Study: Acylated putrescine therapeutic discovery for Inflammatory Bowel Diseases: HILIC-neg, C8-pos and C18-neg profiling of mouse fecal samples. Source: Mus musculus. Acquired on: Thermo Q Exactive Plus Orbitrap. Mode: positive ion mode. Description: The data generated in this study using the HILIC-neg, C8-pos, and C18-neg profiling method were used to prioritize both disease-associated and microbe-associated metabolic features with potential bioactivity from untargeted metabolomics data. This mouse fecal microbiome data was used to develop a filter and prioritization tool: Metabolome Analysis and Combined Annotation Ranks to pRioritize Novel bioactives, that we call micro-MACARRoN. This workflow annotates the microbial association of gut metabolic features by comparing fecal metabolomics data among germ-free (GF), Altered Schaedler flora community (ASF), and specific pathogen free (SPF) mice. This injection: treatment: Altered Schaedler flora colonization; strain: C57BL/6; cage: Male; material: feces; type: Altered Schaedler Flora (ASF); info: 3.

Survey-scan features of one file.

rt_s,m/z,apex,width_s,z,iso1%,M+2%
320,357.299,1.0e8,4,1,22,3
320,379.281,3.9e7,6,-,-,-
320,374.326,1.7e7,4,1,24,3
320,388.341,2.7e6,3,1,21,-
320,283.263,1.4e6,4,1,22,-
320,735.575,1.3e6,3,1,46,13
321,400.322,2.0e6,4,1,22,-
321,346.274,3.9e6,4,1,28,-
322,743.560,1.9e6,4,1,50,12
322,717.544,7.1e6,5,1,45,12
322,464.313,2.3e6,4,1,30,-
322,716.547,1.6e6,5,-,-,-
322,753.615,1.4e6,3,1,45,14
322,380.285,8.9e6,6,1,14,-
322,322.274,5.8e6,3,1,21,3
322,405.277,1.9e6,3,1,27,-
323,599.434,7.1e6,3,1,36,8
323,379.263,3.4e6,4,-,-,-
323,621.416,3.0e6,5,1,40,10
323,943.714,2.0e6,3,1,53,18
324,298.274,1.5e7,4,1,22,2
324,303.229,7.3e6,3,1,22,2
324,319.194,3.1e6,6,1,20,-
324,327.229,2.3e6,3,1,24,-
324,393.278,1.6e6,3,1,21,-
324,326.214,1.4e6,5,-,-,-
324,445.367,1.6e6,4,1,33,6
324,485.360,1.6e6,5,1,33,-
324,325.211,7.2e6,5,-,-,-
325,605.451,2.6e6,4,1,37,12
325,428.315,2.2e6,3,1,28,7
325,336.325,1.3e6,6,1,24,-
326,363.252,8.8e6,6,1,25,4
326,546.352,6.4e6,5,1,28,5
326,524.371,4.2e7,3,1,29,6
328,482.324,5.4e6,4,1,24,4
332,408.308,5.3e6,4,1,24,3
332,417.368,1.6e6,4,1,25,4
333,367.281,2.2e7,4,1,22,3
333,345.300,1.0e7,5,1,22,3
333,362.326,4.8e6,5,1,21,-
333,327.289,3.8e6,5,1,21,-
333,485.360,2.8e6,3,1,31,5
334,427.357,2.5e6,5,1,32,5
335,236.071,6.6e6,21,-,-,-
335,550.386,2.1e6,4,1,33,-
335,445.367,2.0e6,6,1,32,6
337,363.181,1.6e6,5,1,17,-
337,295.194,1.5e6,5,-,-,-
337,551.434,3.2e6,4,-,-,-
337,301.211,2.7e6,4,1,16,-
337,573.416,1.4e6,4,1,35,-
337,329.245,1.2e6,3,1,21,-
338,256.263,2.9e6,33,1,19,-
338,324.289,1.8e6,3,1,22,-
338,491.292,1.5e6,3,1,32,5
339,226.180,2.1e6,30,1,14,-
339,401.341,2.2e6,4,1,32,6
340,441.333,1.9e6,5,1,30,-
340,228.195,8.8e6,5,1,14,1
340,244.190,2.6e6,5,1,15,-
340,339.286,6.9e6,4,1,21,2
340,408.308,4.6e6,5,1,25,4
340,317.304,2.8e6,4,1,23,2
340,337.271,2.6e6,4,1,20,-
340,242.211,2.2e6,5,1,17,-
341,417.368,1.9e6,4,1,27,4
341,307.280,1.6e6,6,-,-,-
341,497.376,1.7e6,5,-,-,-
341,384.347,1.5e6,5,1,24,-
342,284.294,6.1e7,5,1,19,2
342,567.582,2.0e6,3,1,45,10
342,315.336,1.9e6,5,1,23,3
342,338.341,1.8e6,12,1,23,3
342,519.359,1.4e6,4,1,35,5
342,589.563,1.3e6,3,1,41,10
342,306.276,8.7e6,6,-,-,-
343,348.289,1.8e6,6,1,25,-
345,594.379,1.6e6,3,1,36,6
347,327.226,4.5e6,3,1,20,2
347,625.447,2.0e6,3,1,38,8
348,603.465,3.1e6,3,1,38,9
348,407.293,3.6e6,3,1,20,-
348,321.209,1.8e6,4,-,-,-
349,765.601,1.6e6,2,1,46,-
349,679.517,1.3e6,2,1,40,-
349,747.590,1.9e7,6,1,44,12
349,402.337,1.1e7,9,1,24,-
349,466.328,6.3e6,4,1,31,-
349,783.661,3.2e6,3,1,50,19
349,449.284,1.2e6,3,-,-,-
349,746.593,4.9e6,6,-,-,-
349,401.342,2.9e6,9,-,-,-
351,310.310,6.7e6,6,-,-,-
351,769.572,3.8e6,6,1,48,-
352,742.636,3.7e7,7,1,45,13
352,397.271,6.6e6,9,1,25,-
352,557.442,3.7e6,3,2,90,-
352,359.315,1.5e9,5,1,22,3
352,376.341,7.9e8,5,1,23,3
352,341.304,4.8e8,5,1,23,3
352,381.296,2.7e8,8,1,22,3
352,739.604,1.3e8,6,1,45,12
352,267.268,4.8e7,5,1,18,2
352,285.278,1.6e7,5,1,19,-
352,249.257,8.1e6,5,1,17,-
352,299.294,4.5e6,5,1,23,-
352,736.596,4.2e6,3,2,99,-
352,801.574,4.1e6,5,-,-,-
352,311.313,1.6e6,6,-,-,-
353,741.639,7.5e6,7,-,-,-
353,802.578,1.7e6,5,1,33,-
355,390.357,1.2e7,10,-,-,-
355,443.268,2.5e6,9,1,26,-
356,416.353,3.9e6,11,1,28,-
356,391.360,3.1e6,10,-,-,-
356,756.651,1.4e6,4,1,54,-
356,449.284,1.3e6,5,-,-,-
358,415.357,2.5e6,6,-,-,-
358,460.414,4.2e6,4,1,37,7
359,594.379,2.0e6,9,1,39,-
363,391.284,1.6e7,4,1,25,4
363,413.266,5.1e6,4,1,26,3
363,422.326,1.7e6,4,1,29,5
364,336.326,3.9e6,5,1,25,3
364,358.308,1.5e6,4,-,-,-
367,369.351,5.8e6,5,1,31,5
369,371.315,2.2e6,5,1,24,3
370,469.365,6.8e6,4,-,-,-
370,429.372,6.6e6,4,1,35,5
370,478.425,2.3e6,5,1,32,6
371,470.368,2.2e6,4,1,17,-
371,468.357,2.0e6,4,-,-,-
372,463.318,2.3e6,4,1,32,7
373,423.325,1.5e6,4,1,32,-
377,353.266,3.9e6,28,-,-,-
378,427.357,2.3e6,4,1,34,-
378,449.339,1.4e6,3,1,33,-
379,337.307,2.6e6,4,1,21,3
380,365.302,2.3e6,4,1,22,-
381,367.318,1.8e7,4,1,23,3
381,345.336,6.5e6,4,1,22,3
381,362.363,3.6e6,4,1,23,3
382,312.326,3.8e6,4,1,21,3
387,597.412,6.3e6,4,1,39,8
387,592.457,2.3e6,5,1,39,9
387,395.367,1.4e6,5,1,30,-
388,429.372,4.8e6,4,1,30,5
388,451.354,1.8e6,4,1,31,-
388,494.360,1.7e6,4,1,30,-
389,376.297,2.1e6,5,-,-,-
390,396.394,1.2e6,5,1,24,-
390,338.341,2.5e8,5,1,23,3
390,360.323,4.2e7,4,1,24,3
390,675.676,2.2e7,3,1,50,13
390,369.383,1.6e7,5,1,25,3
390,701.618,1.1e7,3,1,48,11
390,697.657,8.7e6,3,1,50,13
390,551.424,2.5e6,5,1,37,8
390,321.315,2.2e6,4,1,22,4
390,573.406,1.3e6,5,1,37,8
392,746.662,4.2e6,4,1,53,14
392,622.444,6.0e7,4,1,35,8
392,409.328,2.6e7,5,1,24,3
392,387.346,1.7e7,4,1,23,4
392,404.373,1.3e7,4,1,27,-
392,369.336,4.6e6,4,1,21,3
392,644.425,2.5e6,4,1,35,8
392,681.650,1.8e6,4,-,-,-
392,425.302,1.4e6,4,-,-,-
393,795.668,1.8e6,3,1,49,18
393,488.446,7.3e6,4,1,35,6
393,418.389,1.4e6,4,1,26,-
395,580.457,5.8e6,4,1,37,8
395,585.412,9.7e6,5,1,36,8
395,383.367,4.0e6,4,1,32,4
397,419.315,7.0e6,11,-,-,-
398,592.457,1.7e6,5,1,38,-
398,597.412,3.9e6,5,1,38,-
398,420.319,2.1e6,11,-,-,-
400,441.297,2.8e6,9,1,29,-
401,512.503,2.5e6,4,1,35,8
406,587.428,1.9e6,4,1,36,9
409,615.402,1.3e6,7,1,40,-
409,812.510,1.2e6,7,1,50,18
409,594.473,1.4e7,5,1,39,8
409,397.383,1.0e7,5,1,31,5
409,569.432,1.4e6,10,1,31,7
409,599.427,2.3e7,6,1,39,9
409,425.341,1.3e6,4,1,31,-
414,568.427,2.3e6,10,-,-,-
415,551.425,2.5e6,4,1,45,9
421,601.444,6.4e6,5,1,37,7
422,596.489,2.3e6,4,1,38,9
422,439.393,1.7e6,5,1,35,6
422,395.350,1.1e7,4,1,25,-
422,373.368,3.6e6,4,1,25,3
422,390.394,3.1e6,4,1,25,-
423,479.386,1.5e6,6,-,-,-
423,340.357,7.0e6,4,1,24,3
